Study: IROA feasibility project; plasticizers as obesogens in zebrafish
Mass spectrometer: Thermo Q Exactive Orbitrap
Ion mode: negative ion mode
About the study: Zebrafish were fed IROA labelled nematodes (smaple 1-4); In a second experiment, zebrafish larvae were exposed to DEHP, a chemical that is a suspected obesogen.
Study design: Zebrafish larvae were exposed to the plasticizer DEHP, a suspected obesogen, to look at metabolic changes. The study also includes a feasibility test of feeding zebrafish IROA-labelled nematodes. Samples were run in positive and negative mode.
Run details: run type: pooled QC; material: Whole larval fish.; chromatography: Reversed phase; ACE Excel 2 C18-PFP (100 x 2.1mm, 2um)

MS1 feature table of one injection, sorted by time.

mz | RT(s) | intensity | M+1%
311.005 | 471 | 6.6e4 | 7
233.013 | 471 | 6.1e4 | -
97.065 | 471 | 5.8e4 | -
227.054 | 471 | 5.8e4 | -
115.076 | 471 | 5.4e4 | -
341.122 | 472 | 7.5e4 | 16
92.007 | 472 | 7.2e4 | -
158.082 | 472 | 2.2e5 | -
183.066 | 473 | 1.2e5 | 12
189.114 | 473 | 1.1e5 | 8
171.066 | 474 | 8.4e4 | 8
125.061 | 474 | 7.5e4 | -
297.096 | 474 | 4.3e5 | 14
146.939 | 474 | 9.0e4 | -
359.066 | 474 | 8.3e4 | 14
169.051 | 474 | 7.8e4 | -
211.083 | 474 | 5.5e4 | -
190.051 | 475 | 2.6e5 | 11
265.085 | 475 | 2.3e5 | 12
275.023 | 475 | 1.7e5 | -
215.092 | 475 | 1.1e5 | 9
337.175 | 475 | 1.1e5 | 19
287.066 | 475 | 5.4e4 | -
195.066 | 475 | 5.2e4 | -
227.002 | 475 | 2.6e5 | 10
430.148 | 475 | 5.2e4 | -
203.001 | 475 | 1.8e5 | 7
408.165 | 475 | 1.1e5 | 22
263.028 | 475 | 8.0e4 | -
230.997 | 476 | 7.0e4 | -
238.006 | 476 | 6.1e4 | 9
379.091 | 476 | 3.3e5 | 22
308.008 | 476 | 2.6e5 | 13
137.024 | 476 | 2.5e5 | -
314.026 | 476 | 1.2e5 | 17
214.027 | 476 | 1.1e5 | 17
290.028 | 476 | 6.9e4 | -
375.995 | 476 | 6.3e4 | 9
164.836 | 476 | 6.1e4 | -
357.109 | 476 | 3.1e5 | 18
236.009 | 476 | 1.9e5 | -
162.839 | 476 | 2.1e5 | -
464.142 | 477 | 9.3e4 | 22
127.077 | 477 | 9.1e4 | -
145.061 | 477 | 1.7e5 | 4
181.050 | 477 | 1.5e5 | -
189.114 | 477 | 9.9e4 | 11
527.213 | 477 | 8.8e4 | 36
119.050 | 477 | 6.6e4 | -
321.062 | 477 | 5.6e4 | -
397.172 | 477 | 5.3e4 | 20
393.061 | 477 | 9.7e4 | 21
399.079 | 477 | 6.8e4 | 13
157.050 | 477 | 6.5e4 | -
243.171 | 478 | 1.5e5 | 13
261.007 | 478 | 1.3e5 | 15
353.098 | 478 | 8.8e4 | 16
239.997 | 478 | 5.6e4 | -
169.992 | 478 | 1.6e5 | 6
126.002 | 478 | 1.0e5 | -
239.090 | 478 | 1.2e5 | -
199.058 | 479 | 1.4e5 | -
233.013 | 479 | 1.7e5 | 10
210.995 | 479 | 1.3e5 | -
212.325 | 479 | 1.1e5 | -
333.051 | 479 | 1.0e5 | -
211.675 | 479 | 6.4e4 | -
239.070 | 479 | 6.4e4 | -
245.012 | 479 | 2.5e5 | 9
83.049 | 479 | 1.8e5 | -
366.062 | 479 | 5.6e4 | -
127.040 | 479 | 5.4e4 | -
79.956 | 479 | 3.2e5 | -
142.066 | 479 | 1.7e5 | -
291.135 | 479 | 1.4e5 | 18
269.962 | 479 | 1.3e5 | 12
438.083 | 479 | 1.0e5 | 19
132.044 | 479 | 9.5e4 | -
425.011 | 479 | 9.2e4 | 25
458.140 | 479 | 8.6e4 | 31
164.836 | 479 | 8.4e4 | -
183.066 | 479 | 6.8e4 | -
143.071 | 479 | 6.8e4 | -
291.959 | 479 | 6.5e4 | -
160.842 | 480 | 2.8e5 | -
162.839 | 480 | 2.7e5 | -
129.019 | 480 | 2.1e5 | -
341.959 | 480 | 2.1e5 | 11
233.103 | 480 | 1.3e5 | -
323.979 | 480 | 1.1e5 | 9
167.071 | 480 | 9.5e4 | -
470.069 | 480 | 5.5e4 | -
296.979 | 480 | 6.1e4 | -
347.978 | 480 | 1.3e5 | 14
363.120 | 480 | 5.6e4 | -
229.107 | 480 | 2.7e5 | 13
201.077 | 481 | 1.8e5 | 8
185.027 | 481 | 2.1e5 | 9
157.087 | 482 | 2.1e5 | 8
215.001 | 482 | 1.6e5 | 9
241.107 | 482 | 7.1e4 | 15
318.084 | 482 | 6.4e4 | 12
189.114 | 482 | 3.2e5 | 11
230.997 | 482 | 1.4e5 | 9
357.083 | 483 | 5.2e4 | 19
241.120 | 484 | 2.5e5 | 12
258.991 | 484 | 1.8e5 | 9
151.040 | 484 | 5.8e4 | -
261.135 | 484 | 4.3e5 | 13
275.023 | 484 | 6.6e4 | 13
145.087 | 484 | 1.4e5 | 9
141.056 | 485 | 9.9e4 | -
110.970 | 485 | 5.2e4 | -
271.080 | 485 | 4.0e5 | 10
199.058 | 485 | 6.5e4 | -
333.050 | 485 | 6.0e4 | 11
83.050 | 486 | 9.9e4 | -
217.108 | 486 | 2.5e5 | 11
383.027 | 486 | 7.3e4 | 10
242.013 | 486 | 5.4e4 | -
141.092 | 486 | 4.1e5 | 9
315.039 | 486 | 3.2e5 | 12
231.087 | 486 | 3.0e5 | 12
273.008 | 486 | 2.7e5 | 14
221.059 | 486 | 1.4e5 | 13
321.056 | 486 | 1.3e5 | 14
371.170 | 486 | 1.2e5 | 20
243.039 | 486 | 5.7e4 | -
393.153 | 486 | 5.0e4 | 12
127.076 | 487 | 1.0e5 | 6
180.066 | 487 | 6.0e4 | -
171.066 | 487 | 1.1e5 | -
201.077 | 487 | 1.1e5 | 11
157.087 | 487 | 2.7e5 | 9
153.019 | 487 | 2.0e5 | 8
243.171 | 487 | 1.8e5 | 12
283.069 | 488 | 2.4e5 | 15
294.107 | 488 | 1.8e5 | -
225.116 | 488 | 1.3e5 | -
243.135 | 488 | 1.0e5 | 16
286.088 | 488 | 6.7e4 | 21
315.106 | 488 | 5.9e4 | 7
345.041 | 488 | 5.3e4 | -
251.053 | 488 | 9.9e4 | 15
248.960 | 489 | 7.1e4 | -
185.027 | 489 | 5.4e4 | 13
261.135 | 489 | 2.8e5 | 14
242.996 | 489 | 7.9e4 | 10
213.018 | 489 | 1.6e5 | 7
102.956 | 489 | 1.3e5 | -
213.963 | 489 | 6.7e4 | -
230.139 | 490 | 3.4e5 | 13
201.114 | 490 | 1.4e5 | 11
189.113 | 490 | 1.6e5 | 13
243.124 | 490 | 7.4e4 | 15
281.150 | 491 | 6.6e4 | 20
121.030 | 491 | 1.1e5 | -
345.154 | 492 | 7.8e4 | 20
263.022 | 492 | 6.1e4 | 10
190.991 | 492 | 1.1e5 | 21
88.003 | 493 | 2.0e5 | -
259.119 | 493 | 5.7e4 | 10
215.092 | 493 | 9.9e4 | 10
245.012 | 493 | 7.5e4 | 11
251.054 | 494 | 1.9e5 | 12
240.085 | 494 | 7.6e4 | 11
175.097 | 494 | 1.3e5 | 9
140.072 | 495 | 1.5e5 | 8
145.087 | 495 | 1.1e5 | 9
229.107 | 495 | 5.1e4 | 13
241.107 | 496 | 7.8e4 | 13
158.082 | 496 | 7.0e4 | 4
185.082 | 497 | 1.0e5 | -
261.124 | 497 | 9.1e4 | 19
287.024 | 497 | 2.6e5 | 13
190.928 | 497 | 1.1e5 | -
175.959 | 497 | 7.4e4 | -
270.989 | 497 | 5.3e4 | -
123.044 | 498 | 7.3e4 | -
182.082 | 498 | 6.5e4 | -
99.008 | 498 | 3.9e5 | 5
271.080 | 498 | 2.9e5 | 11
243.124 | 498 | 1.3e5 | 15
184.097 | 498 | 8.7e4 | 8
333.050 | 498 | 5.6e4 | 12
113.989 | 499 | 5.8e4 | -
127.077 | 499 | 5.3e4 | -
151.040 | 499 | 9.7e4 | -
189.113 | 499 | 7.5e4 | 12
279.989 | 499 | 6.7e4 | -
107.050 | 499 | 6.3e4 | -
429.159 | 500 | 7.2e4 | 24
247.119 | 500 | 1.7e5 | 11
202.109 | 500 | 1.3e5 | 10
159.102 | 501 | 5.1e4 | -
194.045 | 502 | 5.3e4 | 11
290.060 | 502 | 6.4e4 | 15
171.066 | 503 | 2.4e5 | 9
243.032 | 503 | 1.1e5 | 10
127.077 | 503 | 8.8e4 | 9
242.943 | 503 | 2.0e5 | -
137.024 | 503 | 7.5e4 | -
164.927 | 503 | 1.6e5 | -
180.973 | 503 | 1.4e5 | -
158.979 | 503 | 8.4e4 | -
274.111 | 503 | 8.1e4 | -
153.019 | 503 | 6.9e4 | -
164.957 | 503 | 5.7e4 | -
317.124 | 504 | 5.7e4 | -
322.983 | 504 | 1.7e5 | -
275.114 | 504 | 7.1e4 | -
271.984 | 504 | 6.5e4 | -
261.133 | 504 | 5.9e4 | -
384.953 | 504 | 5.4e4 | -
246.963 | 504 | 6.6e4 | -
316.964 | 504 | 3.7e5 | 8
458.977 | 504 | 1.3e5 | -
163.839 | 504 | 8.3e4 | -
172.831 | 504 | 6.1e4 | -
158.847 | 504 | 2.6e5 | -
243.124 | 505 | 2.5e5 | -
92.025 | 505 | 2.0e5 | -
166.834 | 505 | 1.3e5 | -
600.985 | 505 | 8.9e4 | -
81.952 | 505 | 6.1e4 | -
392.048 | 505 | 2.4e5 | -
203.002 | 505 | 1.7e5 | -
600.992 | 505 | 1.5e5 | -
171.983 | 505 | 1.4e5 | -
167.071 | 505 | 1.3e5 | -
161.842 | 505 | 1.3e5 | -
406.067 | 505 | 7.9e4 | -
418.066 | 505 | 5.3e4 | -
395.079 | 505 | 4.1e5 | -
202.108 | 505 | 3.1e5 | -
199.805 | 505 | 2.9e5 | -
347.922 | 505 | 2.2e5 | -
436.077 | 505 | 1.8e5 | -
244.966 | 505 | 2.5e5 | -
221.059 | 505 | 2.2e5 | -
448.115 | 505 | 2.0e5 | -
232.060 | 505 | 1.8e5 | -
123.081 | 505 | 1.7e5 | -
312.881 | 505 | 6.8e4 | -
457.053 | 506 | 2.0e5 | -
298.985 | 506 | 1.7e5 | -
463.072 | 506 | 1.1e5 | -
168.835 | 506 | 8.6e4 | -
599.061 | 506 | 7.5e4 | -
186.737 | 506 | 4.0e5 | -
345.924 | 506 | 1.9e5 | -
170.833 | 506 | 1.6e5 | -
464.994 | 506 | 7.6e4 | -
315.040 | 506 | 2.9e5 | -
321.058 | 506 | 1.2e5 | -
125.035 | 506 | 1.2e5 | -
246.963 | 506 | 8.5e4 | -
159.102 | 506 | 1.4e5 | -
400.004 | 506 | 5.8e4 | -
113.035 | 506 | 5.5e4 | -
285.095 | 506 | 5.2e4 | -
245.048 | 507 | 3.4e5 | 13
218.111 | 507 | 8.4e4 | -
483.970 | 507 | 2.2e5 | 21
271.984 | 507 | 7.4e4 | -
156.975 | 507 | 5.5e4 | -
384.951 | 507 | 5.4e4 | -
322.982 | 507 | 1.8e5 | 14
295.957 | 507 | 5.9e4 | -
116.035 | 507 | 5.5e4 | -
190.051 | 507 | 6.2e4 | -
198.936 | 508 | 5.1e4 | -
253.106 | 508 | 2.2e5 | 14
248.960 | 508 | 6.4e4 | -
166.924 | 508 | 5.3e4 | -
146.961 | 509 | 1.2e5 | -
257.012 | 509 | 8.5e4 | -
92.007 | 509 | 7.7e4 | -
277.155 | 509 | 5.1e4 | 21
215.092 | 509 | 2.0e5 | 10
255.135 | 509 | 9.0e4 | 13
158.979 | 509 | 8.8e4 | 14
175.959 | 509 | 7.7e4 | -
241.108 | 509 | 7.5e4 | 18
372.111 | 509 | 6.7e4 | 23
178.948 | 509 | 5.3e4 | -
100.004 | 509 | 5.0e4 | -
175.097 | 509 | 5.3e4 | -
232.560 | 509 | 5.0e4 | -
71.013 | 510 | 7.3e4 | -
183.066 | 510 | 6.4e4 | -
246.991 | 510 | 6.2e4 | -
114.019 | 510 | 3.6e5 | -
316.035 | 511 | 2.5e5 | 12
322.051 | 511 | 2.0e5 | 16
71.013 | 511 | 9.9e4 | -
294.112 | 511 | 9.5e4 | 30
232.453 | 511 | 8.7e4 | -
384.021 | 511 | 6.9e4 | -
344.059 | 511 | 6.4e4 | -
290.041 | 511 | 1.2e5 | -
229.017 | 511 | 9.4e4 | -
509.136 | 511 | 7.2e4 | 25
231.719 | 511 | 5.4e4 | -
157.087 | 511 | 2.0e5 | 11
275.104 | 511 | 6.3e4 | -
227.091 | 511 | 5.8e4 | -
162.839 | 511 | 1.8e5 | -
164.836 | 511 | 6.0e4 | -
160.842 | 511 | 2.0e5 | -
253.085 | 512 | 8.7e4 | -
347.066 | 512 | 7.6e4 | 19
97.065 | 512 | 6.1e4 | -
353.082 | 512 | 7.0e4 | 14
241.017 | 512 | 3.2e5 | 12
145.087 | 512 | 7.7e4 | -
201.113 | 512 | 6.8e4 | -
203.129 | 512 | 5.4e4 | -
208.061 | 512 | 6.6e4 | 12
248.960 | 512 | 5.2e4 | -
88.003 | 513 | 1.1e5 | -
181.014 | 513 | 6.5e4 | -
363.074 | 513 | 5.2e4 | -
107.050 | 513 | 1.9e5 | 9
273.006 | 514 | 5.8e4 | -
263.050 | 514 | 3.0e5 | -
111.081 | 514 | 2.9e5 | 8
385.119 | 514 | 2.6e5 | 22
209.058 | 514 | 1.4e5 | -
407.099 | 514 | 1.3e5 | 21
241.070 | 514 | 7.0e4 | -
391.135 | 514 | 2.7e5 | 18
231.041 | 514 | 1.3e5 | -
413.118 | 514 | 8.4e4 | 11
165.020 | 514 | 6.4e4 | -
271.059 | 514 | 7.5e4 | -
173.319 | 514 | 7.3e4 | -
172.843 | 514 | 5.6e4 | -
325.021 | 514 | 1.1e5 | -
215.092 | 515 | 1.5e5 | 7
379.160 | 515 | 5.4e4 | 17
197.082 | 516 | 3.0e5 | 11
164.957 | 516 | 5.8e4 | -
178.948 | 517 | 5.1e4 | -
112.999 | 517 | 5.2e4 | -
285.094 | 517 | 3.5e5 | 13
164.927 | 517 | 1.5e5 | 2
247.082 | 517 | 6.6e4 | 11
151.039 | 517 | 5.9e4 | -
347.065 | 517 | 5.8e4 | 17
87.008 | 518 | 6.9e4 | -
209.045 | 519 | 2.7e5 | 15
207.011 | 519 | 3.1e5 | 9
231.124 | 519 | 2.3e5 | 14
242.943 | 520 | 2.0e5 | -
192.067 | 520 | 1.8e5 | 13
310.930 | 520 | 5.0e4 | -
242.997 | 521 | 6.0e4 | 15
247.072 | 521 | 2.1e5 | 26
280.069 | 521 | 1.2e5 | 23
261.007 | 521 | 6.1e4 | 10
227.090 | 521 | 6.4e4 | 7
228.034 | 522 | 1.0e5 | 11
245.012 | 522 | 6.2e4 | -
449.169 | 522 | 5.5e4 | 27
231.051 | 522 | 2.0e5 | 23
241.107 | 522 | 5.3e4 | 16
145.087 | 523 | 5.0e4 | -
361.223 | 523 | 1.2e5 | 21
172.041 | 523 | 1.0e5 | 14
259.118 | 524 | 1.9e5 | 15
190.051 | 524 | 1.4e5 | 15
267.084 | 524 | 7.1e4 | 16
200.084 | 524 | 7.0e4 | -
248.960 | 524 | 6.7e4 | -
275.149 | 524 | 1.8e5 | 14
233.043 | 524 | 1.3e5 | 11
182.989 | 525 | 1.5e5 | -
281.012 | 525 | 6.1e4 | 14
233.067 | 525 | 2.8e5 | 27
255.123 | 525 | 1.3e5 | 21
229.107 | 525 | 7.9e4 | -
162.982 | 525 | 5.4e4 | -
397.150 | 525 | 1.2e5 | 23
247.082 | 525 | 5.7e4 | -
519.177 | 526 | 1.6e5 | 26
263.113 | 526 | 1.1e5 | -
175.025 | 526 | 6.6e4 | -
275.067 | 526 | 3.5e5 | 11
697.300 | 526 | 8.6e4 | 15
315.084 | 526 | 7.4e4 | -
317.032 | 526 | 5.5e4 | -
106.041 | 526 | 3.4e5 | -
525.192 | 526 | 1.7e5 | -
109.041 | 526 | 1.6e5 | -
71.049 | 526 | 1.4e5 | -
691.286 | 526 | 7.3e4 | -
103.076 | 526 | 7.3e4 | -
152.046 | 526 | 7.1e4 | -
136.051 | 526 | 6.6e4 | -
